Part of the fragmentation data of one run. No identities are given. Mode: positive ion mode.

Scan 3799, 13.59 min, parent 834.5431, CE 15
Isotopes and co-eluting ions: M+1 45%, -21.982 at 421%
834.5432:100 812.5635:12 793.7246:12 653.5633:50 652.5491:38 652.4808:12 651.5577:34 651.5468:91 650.5345:12 649.5281:34 493.0185:12 341.3133:40 208.0016:33 120.9681:11

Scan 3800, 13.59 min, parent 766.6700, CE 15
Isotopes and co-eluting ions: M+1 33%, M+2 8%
766.6776:65 754.4983:25 727.9343:19 578.5352:44 577.5311:55 549.4554:19 495.4097:31 494.4085:47 493.4030:100 467.3787:38 447.2450:37 438.0551:24 252.2759:19 109.1031:32

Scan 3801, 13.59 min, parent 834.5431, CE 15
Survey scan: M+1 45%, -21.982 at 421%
834.5433:75 653.5780:19 653.5618:30 652.5519:56 651.5461:100 649.5323:30 627.5515:18 537.4027:10 513.7377:10 343.3232:10 208.0017:65 172.1515:14 131.0885:12 120.9674:27

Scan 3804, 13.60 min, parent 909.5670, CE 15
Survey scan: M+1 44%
909.5661:100 651.5518:2 651.5339:3 650.5335:11 649.5303:27 629.5673:3 628.5532:4 627.5546:5 627.5406:3 341.3111:6 284.0279:5 283.0252:71 265.0134:4 203.0570:3

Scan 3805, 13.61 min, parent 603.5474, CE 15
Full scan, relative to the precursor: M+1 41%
603.5476:100 581.4332:2 555.0787:2 313.2852:2 264.2728:4 263.2454:1 123.1220:2 119.0944:2 109.1054:2 105.0723:2 95.0882:2 82.0774:1 81.0707:2 67.0565:2

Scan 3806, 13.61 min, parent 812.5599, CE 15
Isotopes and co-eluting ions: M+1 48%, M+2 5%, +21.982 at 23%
812.5645:8 630.5768:4 630.5632:2 629.5586:21 628.5527:58 627.5492:100 374.2771:2 342.3156:10 341.3119:29 105.0714:3

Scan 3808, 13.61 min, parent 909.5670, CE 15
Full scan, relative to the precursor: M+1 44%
909.5668:100 667.5413:3 651.5350:4 650.5309:13 649.5314:20 628.5560:4 627.5477:9 443.2618:2 341.3134:5 284.0283:6 283.0251:77 265.0145:3

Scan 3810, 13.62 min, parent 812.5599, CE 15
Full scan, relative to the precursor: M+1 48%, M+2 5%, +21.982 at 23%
812.5586:9 630.5760:3 630.5603:2 629.5673:6 629.5537:11 628.5505:53 627.5469:100 374.2802:5 342.3163:6 341.3117:30 171.1216:2

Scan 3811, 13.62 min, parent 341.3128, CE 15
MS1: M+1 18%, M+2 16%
341.3136:19 275.1252:6 271.1930:6 241.2418:8 241.2368:6 240.2370:100 226.2268:19 208.0775:5 183.1795:5 175.1025:7 131.0539:7 109.1046:19 93.0706:4 84.0824:6

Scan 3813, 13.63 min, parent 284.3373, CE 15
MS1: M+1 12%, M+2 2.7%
284.3369:100 280.8123:8 169.1043:8 166.9738:13 138.1158:12 135.8420:12 130.0164:15 105.0745:10 97.1020:13 66.0880:12 61.0271:9 58.0679:9 56.9445:12 53.0688:9

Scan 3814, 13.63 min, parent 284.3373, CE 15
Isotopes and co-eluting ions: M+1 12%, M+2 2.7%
284.3359:100 273.9927:5 268.2133:5 255.1767:5 252.8582:11 221.0393:9 199.1148:4 175.1259:4 174.0686:5 173.1384:6 170.0749:5 152.0828:10 144.0853:6 70.0675:4

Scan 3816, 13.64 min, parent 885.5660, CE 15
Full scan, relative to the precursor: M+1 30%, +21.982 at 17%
885.5658:100 628.5562:34 627.5645:14 627.5466:98 626.5364:10 604.5583:9 604.5449:11 603.5496:22 603.5398:10 435.9852:8 343.2702:10 341.3125:63 283.0253:100 269.2319:19

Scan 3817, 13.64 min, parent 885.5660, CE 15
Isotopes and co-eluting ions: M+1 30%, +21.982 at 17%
885.5621:75 628.5517:48 627.5489:100 625.5291:11 604.5627:7 604.5405:7 603.5433:13 343.2699:8 342.3177:16 341.3108:46 284.0299:11 283.0251:93 276.8064:9 269.2318:13

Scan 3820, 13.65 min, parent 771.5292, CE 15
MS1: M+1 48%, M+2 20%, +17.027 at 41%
771.5253:100 742.0139:5 701.8342:4 674.5452:4 669.8553:4 615.2247:4 600.5146:4 599.5059:6 578.5356:11 577.5452:9 577.5287:15 196.0099:4 195.0073:54 129.1042:6

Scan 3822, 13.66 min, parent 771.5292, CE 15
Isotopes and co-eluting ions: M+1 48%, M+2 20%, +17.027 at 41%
771.5275:100 701.8694:5 639.4117:8 599.5135:8 579.5425:5 577.5273:12 540.4348:6 515.2875:6 348.7961:7 307.2805:6 305.9905:7 195.0095:83 170.0853:5 144.0686:5

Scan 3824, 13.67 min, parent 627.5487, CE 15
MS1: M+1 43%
627.5475:100 395.3237:3 342.3153:12 341.3124:43 269.2318:2 203.1838:4 133.1043:2 131.0891:3 119.0888:4 117.0732:2 109.1030:2 105.0727:4 95.0879:2 91.0572:5

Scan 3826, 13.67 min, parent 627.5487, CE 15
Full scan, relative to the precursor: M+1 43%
627.5485:100 395.3253:2 342.3164:11 341.3132:46 269.2325:2 203.1845:4 133.1048:3 131.0890:2 119.0883:2 117.0721:2 105.0727:3 95.0881:3 91.0570:3 81.0720:2

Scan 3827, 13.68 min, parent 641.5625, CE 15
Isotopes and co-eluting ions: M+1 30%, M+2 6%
641.5713:46 641.5587:59 627.4739:15 579.4925:13 477.5468:14 435.3219:12 429.3181:12 390.8074:19 355.3278:41 299.2987:12 237.2335:13 233.1576:12 203.1866:13 111.8881:100

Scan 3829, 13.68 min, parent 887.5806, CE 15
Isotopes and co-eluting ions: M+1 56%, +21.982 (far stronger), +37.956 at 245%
887.5773:29 814.5833:8 628.5510:45 627.5461:100 604.5576:6 547.1320:6 365.9973:7 360.0336:6 342.3161:19 341.3168:22 341.3090:31 283.0283:10 283.0224:11 269.2317:21

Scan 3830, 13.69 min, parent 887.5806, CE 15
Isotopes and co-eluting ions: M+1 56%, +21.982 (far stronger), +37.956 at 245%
887.5839:16 630.5652:5 629.5643:7 628.5544:29 627.5490:100 407.0468:5 342.3191:5 342.3131:8 341.3177:11 341.3100:17 284.0286:9 283.0273:11 269.2382:4 269.2279:6

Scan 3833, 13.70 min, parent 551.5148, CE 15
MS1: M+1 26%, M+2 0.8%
551.5201:100 551.5090:56 502.2187:46 489.2864:55 466.8814:43 388.9786:46 377.0785:58 321.7290:46 283.2164:64 210.1504:56 192.1172:44 157.9658:61 109.1051:46 61.0371:43

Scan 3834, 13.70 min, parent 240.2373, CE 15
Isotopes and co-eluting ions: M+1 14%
240.2372:100 230.8980:22 229.7660:24 229.1684:16 209.1593:39 204.8830:28 200.1246:26 188.1519:52 186.0443:35 185.1203:33 183.9338:34 182.0979:52 160.0930:37 128.0678:37

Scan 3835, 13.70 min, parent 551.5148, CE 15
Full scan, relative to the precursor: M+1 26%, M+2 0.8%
551.5150:100 537.3554:16 493.3168:12 448.3801:46 390.2299:16 321.6992:17 312.1814:12 304.0936:13 300.8245:21 261.1163:14 252.9872:11 194.7778:34 173.9273:12 125.1364:10

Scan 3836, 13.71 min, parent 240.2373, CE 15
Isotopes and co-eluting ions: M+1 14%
240.2359:100 211.0510:67 185.0975:61 180.0730:26 169.1071:34 165.0757:68 138.1324:76

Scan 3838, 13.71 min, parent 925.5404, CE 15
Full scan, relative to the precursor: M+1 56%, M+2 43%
925.5364:100 911.5845:3 910.5607:5 909.5625:6 812.5633:3 665.5146:3 655.3794:2 627.5520:3 567.8430:2 325.9845:3 322.2310:2 300.9951:2 298.9974:11 142.8423:2

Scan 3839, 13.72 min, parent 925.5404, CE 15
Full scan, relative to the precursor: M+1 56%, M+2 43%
925.5388:100 781.8392:3 714.7769:2 665.5305:1 662.7924:2 629.5654:2 627.5463:2 564.9352:2 451.8531:2 344.6920:1 343.2002:2 341.3142:5 321.3532:1 298.9993:16

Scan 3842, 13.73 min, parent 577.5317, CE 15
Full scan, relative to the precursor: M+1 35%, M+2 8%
577.5312:100 396.9439:1 265.2574:2 264.2753:2 247.2463:2 222.0572:1 121.1046:2 109.1042:2 107.0877:1 95.0882:6 93.0725:2 83.0879:1 81.0722:2 79.0570:2

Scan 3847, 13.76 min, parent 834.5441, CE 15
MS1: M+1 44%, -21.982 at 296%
834.5435:60 804.1173:8 747.5110:8 653.5645:24 652.5471:19 651.5487:100 650.5385:19 649.5296:27 627.5420:8 575.9241:7 341.3079:8 208.0034:31 207.9987:19 120.9710:8

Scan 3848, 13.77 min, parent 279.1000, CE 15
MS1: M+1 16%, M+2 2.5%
279.1013:46 265.2008:12 202.0530:29 201.0498:100 193.1813:10 187.2267:13 183.0689:9 183.0399:10 173.0580:17 165.9018:12 154.0822:10 133.0231:7 128.0651:11 123.1191:6

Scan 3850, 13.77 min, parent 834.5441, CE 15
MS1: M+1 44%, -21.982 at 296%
834.5536:51 834.5414:95 653.5690:18 653.5569:44 652.5533:73 651.5602:33 651.5480:100 650.5257:14 649.5375:19 649.5264:22 341.3130:35 267.1317:14 208.0026:57 120.9704:56

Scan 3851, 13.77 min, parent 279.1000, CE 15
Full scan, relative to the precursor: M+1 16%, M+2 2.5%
279.0979:63 219.1187:4 204.0611:5 203.1598:6 202.0543:23 201.0528:100 199.0372:6 198.0461:5 174.0580:9 173.0574:6 171.0381:25 170.0307:5 134.0985:7 95.0086:7

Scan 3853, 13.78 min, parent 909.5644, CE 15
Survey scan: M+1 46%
909.5662:100 667.5342:2 651.5350:3 650.5330:13 649.5319:23 629.5508:2 628.5535:4 627.5451:8 443.2669:2 342.3164:2 341.3127:5 284.0269:6 283.0254:81 265.0142:3

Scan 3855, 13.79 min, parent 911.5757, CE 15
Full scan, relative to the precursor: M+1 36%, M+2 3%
911.5760:95 909.5581:5 652.5494:3 651.5534:4 651.5413:13 650.5346:24 649.5300:4 629.5667:9 628.5513:9 342.3167:4 285.0298:7 284.0298:9 283.0255:100 203.0562:4

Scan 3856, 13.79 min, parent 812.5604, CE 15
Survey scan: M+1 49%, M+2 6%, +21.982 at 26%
812.5590:9 630.5674:4 629.5801:3 629.5571:20 628.5520:57 627.5471:100 422.2849:2 374.2805:3 342.3161:7 341.3131:25 203.1871:4 109.1041:3

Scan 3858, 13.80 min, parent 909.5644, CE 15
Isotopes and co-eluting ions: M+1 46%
909.5645:100 667.5425:2 651.5394:4 650.5355:11 649.5300:28 629.5582:3 628.5517:5 627.5469:8 341.3120:5 285.0305:2 284.0285:4 283.0252:75 265.0129:3 203.0581:4

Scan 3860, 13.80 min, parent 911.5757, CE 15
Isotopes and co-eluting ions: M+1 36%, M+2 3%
911.5762:96 909.5613:4 651.5543:4 651.5361:8 650.5324:20 649.5268:4 629.5689:9 342.3157:5 341.3152:4 284.0291:16 283.0251:100 265.0157:4 203.0606:4 203.0543:4

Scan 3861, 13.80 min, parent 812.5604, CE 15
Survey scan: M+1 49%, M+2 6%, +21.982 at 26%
812.5674:4 812.5486:3 630.5677:5 629.5625:19 629.5450:5 628.5724:3 628.5499:38 627.5474:100 374.2801:2 342.3148:4 341.3124:33 147.1226:2

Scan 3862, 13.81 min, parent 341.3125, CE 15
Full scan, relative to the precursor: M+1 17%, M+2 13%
341.3124:15 330.2049:9 241.2394:6 240.2382:100 222.0567:9 192.0483:11 188.0876:7 165.0730:6 137.1145:11 131.0881:11 113.0087:7 95.0888:9 95.0529:7 70.0675:12

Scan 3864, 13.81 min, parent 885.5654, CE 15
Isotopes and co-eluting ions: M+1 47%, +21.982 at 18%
885.5659:100 757.7960:8 628.5543:22 627.5472:81 626.5275:7 604.5544:15 603.5416:10 461.5109:5 341.3134:38 287.2490:11 283.0253:86 270.2339:6 269.2336:23 227.2065:5

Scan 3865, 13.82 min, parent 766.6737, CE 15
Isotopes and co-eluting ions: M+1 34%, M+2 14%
766.6639:18 717.5815:15 578.5490:17 578.5291:51 577.5317:57 494.4015:47 493.3998:66 469.4408:13 468.3889:32 467.3795:100 435.4648:15 430.7485:14 264.2748:22 121.1066:16

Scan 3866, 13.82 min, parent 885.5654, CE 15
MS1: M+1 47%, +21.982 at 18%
885.5669:100 629.5544:7 628.5509:23 627.5513:72 625.5384:4 625.5200:6 604.5442:5 603.5472:15 343.2714:5 342.3127:9 341.3123:31 284.0272:15 283.0255:71 245.2319:5

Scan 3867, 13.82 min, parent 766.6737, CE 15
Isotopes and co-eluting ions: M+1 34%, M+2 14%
628.5604:12 578.5330:16 577.5466:17 577.5272:18 556.4037:16 552.5204:15 551.5200:14 494.4048:18 493.4014:100 468.4019:14 468.3865:19 467.3839:80 119.0874:15 109.1039:18

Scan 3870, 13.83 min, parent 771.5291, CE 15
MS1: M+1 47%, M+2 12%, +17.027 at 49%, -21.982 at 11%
771.5320:100 719.1810:7 653.5626:6 578.5416:6 578.5298:7 577.5334:22 479.4424:6 466.0727:6 424.3134:7 335.7364:6 298.1105:6 221.8418:10 195.0078:60 95.0875:7

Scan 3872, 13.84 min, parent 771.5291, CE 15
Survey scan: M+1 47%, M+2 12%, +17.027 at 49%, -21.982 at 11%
771.5302:100 706.5065:3 657.4741:3 618.5247:3 603.5248:6 600.5308:4 599.5131:5 578.5333:12 577.5289:23 480.0811:4 251.0943:3 231.7848:4 195.0072:76 176.9980:7

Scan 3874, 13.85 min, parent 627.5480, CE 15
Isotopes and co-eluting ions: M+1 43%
627.5481:100 395.3235:3 342.3155:9 341.3129:47 203.1841:3 147.1203:2 145.1044:2 133.1046:3 119.0886:4 109.1046:2 105.0724:4 95.0881:4 93.0729:2 91.0567:3

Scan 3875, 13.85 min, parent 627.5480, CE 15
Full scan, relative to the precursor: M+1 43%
627.5483:100 342.3162:11 341.3129:44 269.2314:2 203.1846:3 133.1051:3 131.0887:2 119.0889:4 117.0732:2 109.1042:2 105.0728:3 95.0879:3 91.0565:3 81.0715:3

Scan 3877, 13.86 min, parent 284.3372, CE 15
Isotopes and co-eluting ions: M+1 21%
284.3387:100 254.0537:15 248.9950:15 241.8313:12 207.1304:11 205.9937:14 186.2093:11 185.1369:12 96.0819:12 88.0060:11 79.9894:11 67.9397:14 61.0550:18 52.9870:14

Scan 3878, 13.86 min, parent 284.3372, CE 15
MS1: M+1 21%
284.3395:100 276.9508:21 268.1113:11 259.1266:12 237.0827:12 211.0908:9 171.1198:13 142.8751:25 134.0758:13 115.0543:6 91.8923:8 71.0890:36 70.0820:10

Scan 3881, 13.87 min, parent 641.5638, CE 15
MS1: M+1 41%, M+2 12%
641.5625:100 444.0310:23 440.9551:13 428.0372:13 356.3314:16 355.3361:23 355.3288:20 307.7990:13 269.0484:36 243.2145:18 177.1679:19 136.1452:20 117.0765:23 64.8924:18

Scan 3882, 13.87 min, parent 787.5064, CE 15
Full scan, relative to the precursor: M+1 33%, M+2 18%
787.5090:36 614.9590:6 605.5496:9 604.5514:25 604.5378:11 603.5466:100 577.5297:10 485.1089:5 335.6870:6 253.0348:7 210.9880:9 184.0789:6 147.0871:5 113.0632:8

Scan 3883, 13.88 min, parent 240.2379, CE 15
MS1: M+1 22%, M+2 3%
240.2397:55 226.1133:41 224.0860:58 221.0738:34 206.9120:25 192.2102:84 183.1222:45 173.1946:25 156.8027:50 153.8907:100 129.0769:36 126.0665:38 120.0601:38 77.9899:66

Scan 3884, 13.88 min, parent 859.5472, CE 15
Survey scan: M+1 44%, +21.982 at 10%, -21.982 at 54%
859.5499:100 848.9931:13 847.6677:12 782.8235:7 675.5469:7 642.5134:12 603.5437:11 599.5106:8 577.5332:18 284.0295:16 283.0317:17 283.0241:56 203.0579:11 145.1050:8

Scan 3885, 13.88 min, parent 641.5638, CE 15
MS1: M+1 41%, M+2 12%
641.5616:100 439.6508:16 355.3284:80 341.3063:27 327.1671:16 277.2154:22 249.2870:26 203.1810:13 189.1695:13 134.1089:42 129.0679:13 95.0879:14 91.0546:17 81.0704:15

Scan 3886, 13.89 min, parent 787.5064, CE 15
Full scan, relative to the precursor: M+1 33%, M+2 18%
787.5117:28 649.5261:3 606.2215:4 605.5460:5 604.5524:30 603.5500:100 537.6731:6 461.3794:4 445.2045:4 442.9223:5 349.2108:5 278.2545:3 135.1188:4 81.0724:7

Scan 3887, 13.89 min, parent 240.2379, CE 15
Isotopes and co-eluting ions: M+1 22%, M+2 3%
240.2364:38 226.0837:25 202.0991:26 184.1396:55 176.0843:100 172.0938:19 145.0819:20 143.0727:19 135.1086:81 128.0633:31 109.1048:66

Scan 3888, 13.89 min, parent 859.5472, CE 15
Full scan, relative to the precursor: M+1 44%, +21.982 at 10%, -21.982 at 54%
859.5499:100 675.5424:7 673.5316:7 651.5521:8 605.4978:11 605.1349:7 577.6196:6 577.5322:16 559.4152:5 443.2517:7 283.0324:23 283.0239:71 208.0024:12 203.0553:8

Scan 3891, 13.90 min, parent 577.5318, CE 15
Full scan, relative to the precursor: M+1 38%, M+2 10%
577.5315:100 463.4799:1 321.2822:1 265.2567:1 264.2700:1 247.2475:1 165.1667:1 135.1217:3 123.1183:1 121.1036:1 109.1043:2 95.0872:3 83.0882:1 67.0561:2

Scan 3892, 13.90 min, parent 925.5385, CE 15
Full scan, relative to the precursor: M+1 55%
925.5401:100 832.7548:2 832.4457:1 800.5181:1 793.9524:2 756.8094:1 667.5081:1 666.5109:2 665.5028:8 627.5541:4 557.7017:1 343.2013:2 341.3111:2 298.9984:8

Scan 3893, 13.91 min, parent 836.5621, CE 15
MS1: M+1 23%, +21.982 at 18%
836.5623:53 749.5170:9 654.5723:10 654.5610:17 653.5730:15 653.5587:82 652.5485:38 651.5470:100 650.5323:12 630.5646:7 628.5438:7 341.3182:7 341.3080:11 267.2162:8

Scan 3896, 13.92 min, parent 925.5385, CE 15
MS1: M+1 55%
925.5410:100 909.5395:2 903.9263:2 799.0237:2 666.4990:3 665.5107:4 665.4908:2 628.5536:2 627.5383:2 344.2038:2 343.2004:2 341.3115:3 300.9975:1 299.0008:10

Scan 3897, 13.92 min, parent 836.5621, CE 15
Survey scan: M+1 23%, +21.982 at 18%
836.5539:31 654.5722:23 654.5562:12 653.5607:70 652.5458:61 651.5472:100 650.5402:19 628.7311:11 341.3192:8 341.3091:9 208.0039:10 199.1549:7 142.0824:6 120.9677:9

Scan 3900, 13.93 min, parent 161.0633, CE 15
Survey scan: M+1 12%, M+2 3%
158.9194:64 133.0693:77 127.0701:100 119.0473:54 110.1460:50 103.0568:90 90.0475:64 74.1069:65 67.9638:85 65.0806:65 63.0658:51 61.0887:58 61.0225:87 56.8961:74

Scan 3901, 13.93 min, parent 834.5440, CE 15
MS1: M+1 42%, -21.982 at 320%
834.5487:68 834.5357:27 667.5490:8 653.5630:33 652.5629:10 652.5471:17 651.5473:100 650.5332:17 649.5352:8 627.5474:18 341.3132:13 208.0022:32 120.9693:23 110.0254:11

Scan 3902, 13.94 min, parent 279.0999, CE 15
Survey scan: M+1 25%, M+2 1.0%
279.0996:74 227.9019:42 222.1962:11 202.0561:38 201.0499:100 194.0891:10 193.1796:9 173.0580:10 170.0305:9 164.0758:11 129.0733:9 128.0645:7 95.0097:7 93.0728:10

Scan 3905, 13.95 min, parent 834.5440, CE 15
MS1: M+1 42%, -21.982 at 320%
834.5440:100 747.5154:8 719.0754:8 653.5677:30 652.5540:47 651.5614:15 651.5461:98 650.5391:9 649.5325:39 629.5607:10 627.5485:20 341.3074:8 208.0026:63 120.9692:25

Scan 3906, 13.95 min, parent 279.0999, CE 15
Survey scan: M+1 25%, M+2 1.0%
279.0990:28 253.1174:3 223.0829:4 202.0563:12 201.0515:100 201.0006:3 200.0380:4 183.0393:5 174.0577:6 173.0549:5 171.0383:6 166.9427:5 152.0687:3 95.0064:4

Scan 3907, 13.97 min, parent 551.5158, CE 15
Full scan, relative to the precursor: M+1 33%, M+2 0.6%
551.5201:100 551.5089:63 495.2818:18 420.3364:26 392.1959:13 369.2158:32 313.1815:16 265.0428:16 232.0277:13 227.1312:19 188.1375:18 112.0784:15 95.0864:16 81.0721:16

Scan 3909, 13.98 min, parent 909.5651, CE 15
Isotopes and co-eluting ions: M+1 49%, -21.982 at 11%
909.5662:100 651.5490:2 651.5346:3 650.5349:11 649.5290:22 629.5596:2 628.5546:4 627.5482:7 341.3142:2 284.0281:5 283.0254:81 265.0148:3

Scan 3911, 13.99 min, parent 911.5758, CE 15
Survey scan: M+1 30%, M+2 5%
911.5728:92 909.5645:7 651.5421:15 650.5313:28 649.5320:7 630.5678:8 629.5598:14 628.5544:6 627.5465:4 341.3127:6 284.0276:12 283.0256:100 265.0126:6 203.0569:4

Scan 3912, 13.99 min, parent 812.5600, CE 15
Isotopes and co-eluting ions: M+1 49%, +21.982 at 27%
812.5612:6 630.5771:3 630.5612:2 630.5461:2 629.5711:5 629.5596:16 628.5524:42 627.5475:100 599.5352:2 374.2779:4 362.2874:2 342.3120:2 341.3131:29 105.0725:2

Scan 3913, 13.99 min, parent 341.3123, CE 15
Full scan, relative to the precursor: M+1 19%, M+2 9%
341.3137:28 325.2205:14 254.1635:11 240.2386:100 240.2327:34 226.2212:24 215.1241:9 183.1798:14 171.0862:10 155.0522:15 134.0977:9 133.1019:9 97.1072:19 79.0581:23

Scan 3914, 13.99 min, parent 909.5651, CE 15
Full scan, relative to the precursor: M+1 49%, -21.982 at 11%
909.5663:100 651.5413:5 650.5334:12 649.5295:21 629.5593:3 628.5523:4 627.5473:6 341.3127:5 284.0269:3 283.0250:75 265.0149:3 203.0592:4

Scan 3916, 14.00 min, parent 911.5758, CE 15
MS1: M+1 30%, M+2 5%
911.5771:95 909.5754:4 651.5414:20 650.5341:20 630.5637:3 629.5616:11 628.5538:7 627.5466:4 341.3131:4 286.0324:3 285.0287:4 284.0284:14 283.0253:100 265.0145:4

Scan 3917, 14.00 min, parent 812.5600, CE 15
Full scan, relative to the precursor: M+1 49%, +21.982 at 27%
812.5604:6 630.5739:3 630.5612:2 629.5592:45 628.5518:55 627.5474:100 342.3187:5 341.3129:35 269.2336:3 203.1862:3 105.0733:2 95.0874:2 79.0557:2

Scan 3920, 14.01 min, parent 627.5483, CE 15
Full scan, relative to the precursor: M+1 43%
627.5493:100 395.3242:3 342.3158:12 341.3132:51 269.2328:3 203.1843:3 133.1042:4 119.0890:4 109.1031:2 105.0730:4 95.0886:4 93.0728:2 91.0569:6 81.0721:3

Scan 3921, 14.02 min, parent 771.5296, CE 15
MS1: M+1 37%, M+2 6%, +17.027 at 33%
771.5309:100 769.6255:4 765.0339:3 660.1512:3 599.5217:7 578.5388:5 577.5496:4 577.5305:16 570.1602:5 519.4268:4 515.3882:4 508.2850:4 195.0080:50 176.9949:8

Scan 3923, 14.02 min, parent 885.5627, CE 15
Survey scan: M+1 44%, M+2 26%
885.5684:96 885.5516:39 643.5438:6 628.5541:12 628.5419:11 627.5475:60 603.5453:29 343.2681:6 342.3162:10 341.3128:44 325.3205:6 287.2429:10 283.0251:100 269.2351:6

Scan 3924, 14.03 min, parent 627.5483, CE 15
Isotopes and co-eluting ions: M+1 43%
627.5480:100 395.3223:4 342.3158:11 341.3134:46 269.2327:2 203.1843:4 145.1042:2 121.1052:2 119.0881:3 109.1046:2 105.0728:3 95.0879:4 93.0727:2 91.0567:3

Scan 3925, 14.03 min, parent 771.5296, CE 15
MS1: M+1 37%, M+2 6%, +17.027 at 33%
771.5294:100 601.4900:4 600.5188:4 599.5167:4 579.5297:5 578.5349:7 577.5301:17 489.3730:7 339.2991:3 268.2729:3 196.0120:6 195.0070:74 177.0185:3 171.1083:7

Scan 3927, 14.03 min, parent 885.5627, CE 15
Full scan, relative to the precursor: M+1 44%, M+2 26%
885.5635:93 629.5568:8 628.5526:22 627.5482:59 604.5510:10 603.5469:19 342.3176:6 341.3135:26 339.2968:5 287.2464:12 284.0255:10 283.0261:100 269.2300:11 79.0595:6

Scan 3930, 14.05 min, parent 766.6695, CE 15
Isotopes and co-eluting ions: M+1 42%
766.6788:20 745.7173:16 578.5406:17 577.5291:49 559.5530:14 551.5170:18 494.4034:51 493.4042:46 467.3801:100 265.2801:14 264.2766:20 109.1028:19 57.0734:24 56.9177:14

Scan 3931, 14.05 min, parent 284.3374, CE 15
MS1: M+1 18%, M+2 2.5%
284.3388:100 282.2022:5 244.7512:12 240.1545:6 225.1712:7 225.0911:5 216.9751:10 215.1445:5 203.1774:17 185.1362:5 159.9908:7 106.1090:6 97.1011:5 95.0893:8

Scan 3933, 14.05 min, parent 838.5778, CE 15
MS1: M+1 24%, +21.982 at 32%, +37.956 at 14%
838.5732:9 748.1573:15 655.5756:13 654.5629:83 653.5659:100 653.5546:46 652.5614:20 652.5462:16 578.5408:9 559.3846:7 467.3685:10 367.3295:9 235.1806:8 96.0897:8

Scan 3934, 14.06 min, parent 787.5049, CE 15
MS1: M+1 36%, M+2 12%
787.5132:19 787.4982:68 605.5497:5 604.5662:13 604.5491:37 603.5486:100 578.5370:5 577.5261:8 341.3139:5 337.2786:6 247.2472:5 184.0780:12 145.0988:7 85.1031:5

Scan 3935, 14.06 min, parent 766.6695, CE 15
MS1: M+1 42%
766.6711:19 639.3448:9 578.5364:28 577.5396:28 577.5256:14 555.5704:13 495.4096:11 494.4019:17 493.3994:100 469.3870:10 467.3851:55 459.2570:10 264.2767:9 155.1112:8

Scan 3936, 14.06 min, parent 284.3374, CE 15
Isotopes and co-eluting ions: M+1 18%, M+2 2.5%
284.3400:100 209.1044:5 207.1916:3 200.1215:4 190.1804:20 184.1746:7 171.1541:7 165.0727:3 146.0780:4 144.8530:4 137.0991:8 123.0834:5 118.0758:7 90.9457:4

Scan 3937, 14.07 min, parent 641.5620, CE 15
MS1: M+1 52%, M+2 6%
641.5656:100 624.3937:5 561.4574:5 490.2853:5 415.4680:4 357.3380:6 355.3289:35 299.2610:7 292.0236:5 243.2133:7 175.1140:6 163.9879:6 121.1051:7 83.0516:5

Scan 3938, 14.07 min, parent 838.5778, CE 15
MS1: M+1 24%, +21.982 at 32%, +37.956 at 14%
838.5709:24 759.5560:11 739.4256:14 654.5715:97 653.5688:86 653.5533:100 652.5516:46 577.5323:11 534.3277:10 393.2372:16 354.3102:12 341.3055:12 145.1031:11 117.0738:18

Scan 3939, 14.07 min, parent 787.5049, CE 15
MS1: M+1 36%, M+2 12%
787.5053:78 747.3375:6 605.5541:7 604.5558:15 604.5434:11 603.5468:100 576.2851:4 320.2389:4 234.1847:5 214.7536:5 210.9794:5 184.0773:8 144.8822:4 119.0890:5

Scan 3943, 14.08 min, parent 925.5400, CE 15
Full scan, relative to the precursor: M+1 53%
925.5395:100 738.6479:2 721.4160:3 665.5052:2 663.5461:2 629.5547:2 459.2234:2 343.2003:2 342.3152:2 341.3114:3 299.0001:10 298.9927:2 203.1848:2 135.1205:1

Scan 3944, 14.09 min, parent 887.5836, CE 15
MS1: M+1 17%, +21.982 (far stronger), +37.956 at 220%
887.5778:56 629.5675:10 629.5552:21 628.5543:57 627.5485:100 605.5570:10 604.5569:13 342.3170:11 341.3128:83 293.2196:9 287.2452:34 283.0272:77 269.2336:24 186.1425:12

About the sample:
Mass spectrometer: Waters SYNAPT G2-S
